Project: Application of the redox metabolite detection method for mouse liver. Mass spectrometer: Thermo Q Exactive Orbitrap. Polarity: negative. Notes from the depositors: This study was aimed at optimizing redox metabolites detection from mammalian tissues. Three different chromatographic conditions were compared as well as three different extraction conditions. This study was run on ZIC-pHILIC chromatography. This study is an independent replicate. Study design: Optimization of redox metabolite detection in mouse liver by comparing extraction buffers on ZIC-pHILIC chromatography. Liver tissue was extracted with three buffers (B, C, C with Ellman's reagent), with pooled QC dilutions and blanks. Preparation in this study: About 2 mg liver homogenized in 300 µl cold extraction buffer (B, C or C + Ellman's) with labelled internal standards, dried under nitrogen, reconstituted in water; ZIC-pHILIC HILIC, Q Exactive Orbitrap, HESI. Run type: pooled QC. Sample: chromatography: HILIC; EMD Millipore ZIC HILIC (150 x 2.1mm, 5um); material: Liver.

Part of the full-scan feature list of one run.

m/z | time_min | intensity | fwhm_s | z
828.118 | 7.17 | 3.1e4 | 14 | -
138.942 | 7.17 | 2.8e4 | 42 | -
96.985 | 7.17 | 2.6e4 | 21 | -
294.135 | 7.17 | 2.6e4 | 20 | -
426.937 | 7.19 | 2.0e5 | 3 | -
260.993 | 7.19 | 1.4e5 | 3 | -
276.988 | 7.19 | 6.1e4 | 3 | -
321.985 | 7.19 | 4.7e4 | 3 | -
362.993 | 7.19 | 3.7e4 | 3 | -
169.992 | 7.20 | 2.1e5 | 6 | -
416.947 | 7.20 | 1.6e5 | 3 | -
138.986 | 7.20 | 1.4e5 | 5 | -
282.084 | 7.20 | 1.3e5 | 20 | 1
229.987 | 7.20 | 1.1e5 | 3 | -
447.018 | 7.20 | 9.3e4 | 21 | 1
155.000 | 7.20 | 8.4e4 | 6 | -
178.992 | 7.20 | 8.0e4 | 5 | -
350.976 | 7.20 | 7.3e4 | 3 | -
364.991 | 7.20 | 6.7e4 | 3 | -
298.943 | 7.20 | 6.0e4 | 4 | -
456.940 | 7.20 | 4.9e4 | 3 | -
275.013 | 7.20 | 4.4e4 | 3 | -
343.967 | 7.20 | 4.3e4 | 3 | -
458.903 | 7.20 | 3.9e4 | 28 | -
415.009 | 7.20 | 2.8e4 | 5 | -
229.959 | 7.20 | 2.6e4 | 17 | -
274.130 | 7.20 | 2.5e4 | 14 | -
441.057 | 7.22 | 1.5e5 | 15 | -
806.136 | 7.22 | 8.5e4 | 15 | 1
159.030 | 7.22 | 2.9e4 | 30 | -
342.061 | 7.25 | 6.4e4 | 12 | -
154.947 | 7.25 | 5.8e4 | 51 | -
304.067 | 7.25 | 2.7e4 | 9 | -
254.698 | 7.27 | 9.9e4 | 8 | -
302.055 | 7.27 | 5.2e4 | 15 | -
883.126 | 7.27 | 4.7e4 | 11 | -
822.139 | 7.27 | 3.9e4 | 14 | -
341.560 | 7.29 | 1.9e5 | 14 | 1
410.564 | 7.29 | 6.1e4 | 17 | 2
297.883 | 7.29 | 4.5e4 | 33 | -
96.977 | 7.30 | 1.1e5 | 21 | -
179.056 | 7.30 | 8.9e4 | 23 | -
156.943 | 7.30 | 7.3e4 | 60 | -
149.046 | 7.30 | 3.8e4 | 20 | -
455.098 | 7.30 | 3.6e4 | 17 | -
240.110 | 7.30 | 3.0e4 | 14 | -
100.040 | 7.30 | 2.6e4 | 42 | -
684.130 | 7.30 | 2.6e4 | 15 | -
304.981 | 7.32 | 2.9e4 | 13 | -
76.970 | 7.32 | 2.4e5 | 53 | -
297.047 | 7.32 | 2.1e5 | 33 | -
219.032 | 7.32 | 1.3e5 | 15 | -
208.993 | 7.32 | 6.0e4 | 17 | -
162.960 | 7.32 | 5.3e4 | 12 | -
218.035 | 7.32 | 4.4e4 | 12 | -
279.036 | 7.32 | 4.0e4 | 15 | -
173.082 | 7.32 | 3.7e4 | 44 | -
234.158 | 7.32 | 3.0e4 | 3 | -
145.014 | 7.35 | 1.6e5 | 12 | -
426.938 | 7.35 | 1.4e5 | 3 | -
138.986 | 7.35 | 1.0e5 | 6 | -
416.947 | 7.35 | 9.6e4 | 3 | -
260.993 | 7.35 | 7.2e4 | 3 | -
441.558 | 7.35 | 6.7e4 | 14 | -
229.987 | 7.35 | 5.4e4 | 3 | -
364.991 | 7.35 | 4.8e4 | 5 | -
115.059 | 7.35 | 4.4e4 | 18 | -
350.976 | 7.35 | 4.4e4 | 5 | -
207.034 | 7.35 | 3.9e4 | 17 | -
164.058 | 7.35 | 3.6e4 | 17 | -
305.032 | 7.35 | 3.0e4 | 7 | -
362.994 | 7.35 | 2.9e4 | 3 | -
265.074 | 7.37 | 3.9e4 | 12 | -
106.023 | 7.37 | 6.6e4 | 20 | -
586.097 | 7.40 | 2.1e5 | 14 | 1
355.074 | 7.40 | 1.7e5 | 12 | -
300.040 | 7.40 | 6.3e4 | 43 | -
131.046 | 7.40 | 4.8e4 | 18 | -
451.042 | 7.40 | 4.8e4 | 12 | -
308.013 | 7.40 | 3.4e4 | 15 | -
162.041 | 7.40 | 2.8e4 | 21 | -
88.040 | 7.42 | 1.3e5 | 21 | -
202.049 | 7.42 | 1.2e5 | 21 | -
267.109 | 7.42 | 5.2e4 | 15 | -
151.996 | 7.42 | 4.5e4 | 9 | -
143.035 | 7.42 | 2.8e4 | 12 | -
554.069 | 7.44 | 1.0e5 | 12 | 1
255.110 | 7.44 | 2.9e4 | 27 | -
147.030 | 7.45 | 3.0e5 | 68 | -
292.544 | 7.45 | 1.2e5 | 13 | -
330.047 | 7.45 | 6.4e4 | 6 | -
94.993 | 7.45 | 3.2e4 | 86 | -
415.009 | 7.45 | 2.8e4 | 5 | -
356.077 | 7.45 | 2.6e4 | 9 | -
122.991 | 7.47 | 3.6e5 | 6 | -
303.975 | 7.47 | 3.5e5 | 4 | -
277.944 | 7.47 | 2.8e5 | 4 | -
151.061 | 7.47 | 2.7e5 | 18 | -
100.986 | 7.47 | 2.7e5 | 41 | -
237.125 | 7.47 | 2.6e5 | 3 | 1
86.000 | 7.47 | 2.4e5 | 6 | -
398.955 | 7.47 | 2.2e5 | 4 | -
277.996 | 7.47 | 2.1e5 | 4 | -
586.994 | 7.47 | 2.1e5 | 4 | -
267.073 | 7.47 | 2.0e5 | 4 | -
228.013 | 7.47 | 1.9e5 | 3 | -
432.921 | 7.47 | 1.6e5 | 4 | -
88.004 | 7.47 | 1.5e5 | 42 | -
106.996 | 7.47 | 1.4e5 | 6 | -
123.999 | 7.47 | 1.4e5 | 6 | -
187.025 | 7.47 | 1.4e5 | 6 | -
111.020 | 7.47 | 1.3e5 | 6 | -
164.072 | 7.47 | 1.2e5 | 6 | -
343.968 | 7.47 | 9.2e4 | 4 | -
182.010 | 7.47 | 8.8e4 | 6 | -
298.943 | 7.47 | 8.3e4 | 4 | -
196.011 | 7.47 | 7.8e4 | 6 | -
305.032 | 7.47 | 7.4e4 | 3 | -
165.997 | 7.47 | 5.9e4 | 5 | -
150.002 | 7.47 | 5.7e4 | 9 | -
456.940 | 7.47 | 4.9e4 | 3 | -
257.240 | 7.47 | 4.3e4 | 3 | -
679.045 | 7.47 | 4.2e4 | 4 | -
236.979 | 7.47 | 4.1e4 | 5 | -
222.982 | 7.47 | 3.9e4 | 6 | -
120.070 | 7.47 | 3.8e4 | 20 | -
166.023 | 7.47 | 3.8e4 | 23 | -
321.045 | 7.47 | 3.6e4 | 8 | -
233.030 | 7.47 | 3.5e4 | 5 | -
661.122 | 7.47 | 3.4e4 | 5 | -
372.971 | 7.47 | 3.2e4 | 6 | -
221.182 | 7.47 | 3.1e4 | 12 | -
168.078 | 7.47 | 3.0e4 | 18 | -
292.964 | 7.47 | 2.8e4 | 3 | -
244.986 | 7.47 | 2.8e4 | 12 | -
117.075 | 7.47 | 2.7e4 | 9 | -
326.926 | 7.47 | 2.6e4 | 6 | -
261.061 | 7.50 | 6.3e4 | 26 | -
187.109 | 7.50 | 4.4e4 | 12 | -
190.036 | 7.52 | 3.5e5 | 33 | -
190.094 | 7.52 | 9.8e4 | 20 | -
242.041 | 7.52 | 6.4e4 | 18 | -
162.961 | 7.52 | 5.5e4 | 12 | -
96.009 | 7.52 | 2.6e4 | 38 | -
305.051 | 7.55 | 1.3e5 | 18 | -
149.010 | 7.55 | 2.8e4 | 50 | -
341.833 | 7.57 | 4.6e4 | 9 | -
130.015 | 7.57 | 3.3e5 | 17 | -
216.099 | 7.57 | 1.1e5 | 18 | -
416.947 | 7.57 | 6.8e4 | 4 | 1
416.143 | 7.57 | 6.6e4 | 29 | -
259.977 | 7.57 | 6.3e4 | 4 | -
229.986 | 7.57 | 6.2e4 | 5 | -
191.989 | 7.57 | 3.8e4 | 18 | -
184.968 | 7.57 | 3.5e4 | 12 | -
345.043 | 7.57 | 3.2e4 | 15 | -
141.056 | 7.57 | 2.6e4 | 11 | -
426.937 | 7.59 | 1.5e5 | 3 | 1
259.985 | 7.59 | 9.1e4 | 3 | -
260.993 | 7.59 | 7.4e4 | 3 | -
275.013 | 7.59 | 5.4e4 | 3 | -
362.994 | 7.59 | 5.3e4 | 3 | -
276.987 | 7.59 | 3.7e4 | 3 | -
339.835 | 7.59 | 2.8e4 | 12 | -
117.056 | 7.60 | 3.5e4 | 54 | -
254.933 | 7.60 | 3.2e4 | 7 | -
277.145 | 7.60 | 3.0e4 | 11 | -
207.139 | 7.60 | 2.6e4 | 21 | -
271.949 | 7.62 | 2.8e4 | 14 | -
78.919 | 7.63 | 6.7e4 | 21 | -
166.041 | 7.63 | 3.4e4 | 33 | -
93.019 | 7.63 | 2.9e4 | 12 | -
175.072 | 7.63 | 2.5e4 | 11 | -
272.944 | 7.64 | 2.9e5 | 20 | -
270.946 | 7.65 | 3.3e5 | 20 | -
252.935 | 7.65 | 3.6e4 | 8 | -
287.052 | 7.65 | 3.3e4 | 13 | -
299.063 | 7.65 | 2.7e4 | 15 | -
295.885 | 7.67 | 4.8e4 | 12 | -
179.989 | 7.68 | 3.9e4 | 63 | -
380.046 | 7.68 | 3.1e4 | 10 | -
125.900 | 7.68 | 2.9e4 | 12 | -
356.056 | 7.68 | 2.6e4 | 24 | -
189.003 | 7.70 | 1.7e5 | 18 | -
80.917 | 7.70 | 7.1e4 | 23 | -
297.883 | 7.70 | 4.3e4 | 12 | -
248.002 | 7.70 | 2.5e4 | 12 | -
426.937 | 7.72 | 2.1e5 | 3 | -
364.991 | 7.72 | 1.8e5 | 3 | 1
260.993 | 7.72 | 1.6e5 | 3 | -
416.947 | 7.72 | 1.4e5 | 3 | -
350.976 | 7.72 | 8.3e4 | 3 | -
276.987 | 7.72 | 7.5e4 | 3 | -
362.994 | 7.72 | 6.9e4 | 3 | -
275.013 | 7.72 | 5.1e4 | 3 | -
398.955 | 7.72 | 3.2e4 | 3 | -
432.921 | 7.72 | 2.6e4 | 3 | -
229.987 | 7.73 | 1.1e5 | 3 | -
298.943 | 7.73 | 5.7e4 | 3 | -
456.940 | 7.73 | 4.4e4 | 4 | -
